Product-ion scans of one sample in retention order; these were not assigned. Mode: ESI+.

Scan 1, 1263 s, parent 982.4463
- 50-100%: 982.4398
- 10-50%: 345.1507 / 367.1309 / 453.1541 / 519.2302 / 539.2034 / 542.3206 / 548.3616 / 549.3648 / 603.2636 / 604.2702 / 711.2902 / 776.3548 / 965.4766

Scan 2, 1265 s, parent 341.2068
- 50-100%: 341.2059
- 10-50%: 95.0792 / 297.2934
- 0-10%: 105.0623 / 107.0791 / 115.0608 / 128.0674 / 151.1563 / 279.1796 / 297.1437 / 305.2520 / 307.2621 / 308.2097 / 325.2275

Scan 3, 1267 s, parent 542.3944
- 50-100%: 489.3564
- 10-50%: 389.2645 / 453.3352 / 471.3453 / 472.3472 / 490.3563 / 507.3678
- 0-10%: 105.0694 / 107.0851 / 454.3448 / 455.3443 / 473.3562 / 491.3696 / 508.3733

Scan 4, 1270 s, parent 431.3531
- 50-100%: 296.2893
- 10-50%: 93.0681 / 95.0803 / 105.0666 / 119.0779 / 133.1050 / 297.3005 / 331.2965 / 339.2708 / 361.2838 / 379.2524 / 397.2547 / 414.3011
- 0-10%: 109.0986

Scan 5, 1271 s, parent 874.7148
- 50-100%: 366.3242 / 367.3059 / 368.2978 / 438.3616 / 439.3516 / 858.6787
- 10-50%: 349.2855 / 365.3154 / 383.3284 / 384.3358 / 440.3637 / 443.3101 / 455.3958 / 859.6860

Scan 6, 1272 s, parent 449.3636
- 50-100%: 432.3150 / 447.3080
- 10-50%: 91.0483 / 95.0837 / 105.0671 / 107.0826 / 108.0819 / 313.2927 / 331.3093 / 332.2961 / 349.3147 / 369.2988 / 413.3518 / 414.3134

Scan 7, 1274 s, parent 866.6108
- 50-100%: 447.3064
- 10-50%: 270.0852 / 331.0522 / 369.3098 / 373.0695 / 383.3375 / 386.3088 / 399.1552 / 416.2130 / 419.2653 / 432.3146 / 542.0400 / 584.2389 / 850.5776

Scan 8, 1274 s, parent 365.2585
- 50-100%: 365.2632
- 0-10%: 95.0919 / 105.0829 / 107.0801 / 271.2054 / 284.2757 / 289.2150 / 294.2009 / 295.2539 / 307.1859 / 309.2388 / 347.2578 / 363.0902 / 363.2504

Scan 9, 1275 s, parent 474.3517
- 50-100%: 420.3315
- 10-50%: 91.0479 / 110.0547 / 269.1723 / 302.0812 / 421.3266 / 438.3247 / 439.3397 / 440.3271 / 455.3299 / 456.3338 / 472.2292
- 0-10%: 158.0568 / 337.2583

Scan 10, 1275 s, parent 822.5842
- 50-100%: 267.0357 / 281.9161 / 299.2660 / 365.2554 / 395.1919 / 397.1581 / 398.9129 / 407.2126 / 483.2457 / 487.2103 / 522.2576 / 569.3170 / 806.5476 / 809.5037

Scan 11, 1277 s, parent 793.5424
- 50-100%: 793.5382
- 10-50%: 365.2140 / 366.2113 / 565.3291
- 0-10%: 351.3024 / 363.2388 / 423.2230 / 451.3069 / 465.2250 / 479.2780 / 551.3936 / 566.3248 / 567.3483 / 651.4329

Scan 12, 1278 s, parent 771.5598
- 50-100%: 361.2446 / 611.4364 / 771.5542
- 10-50%: 100.0350 / 102.0874 / 312.2831 / 362.2423 / 411.3247 / 612.4401
- 0-10%: 401.2318 / 412.3221 / 419.2881 / 455.3194 / 613.4482

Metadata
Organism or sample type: Bacteria (unidentified marine isolate)
Acquired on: micrOTOF-Q II
This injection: extract: ethyl acetate; material: bacterial culture extract; method: C18 reverse phase, ESI positive, micrOTOF-Q II; insecticidal activity class: C; medium: A1 liquid medium
Title: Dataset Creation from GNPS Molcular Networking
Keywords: Marine, Bacteria
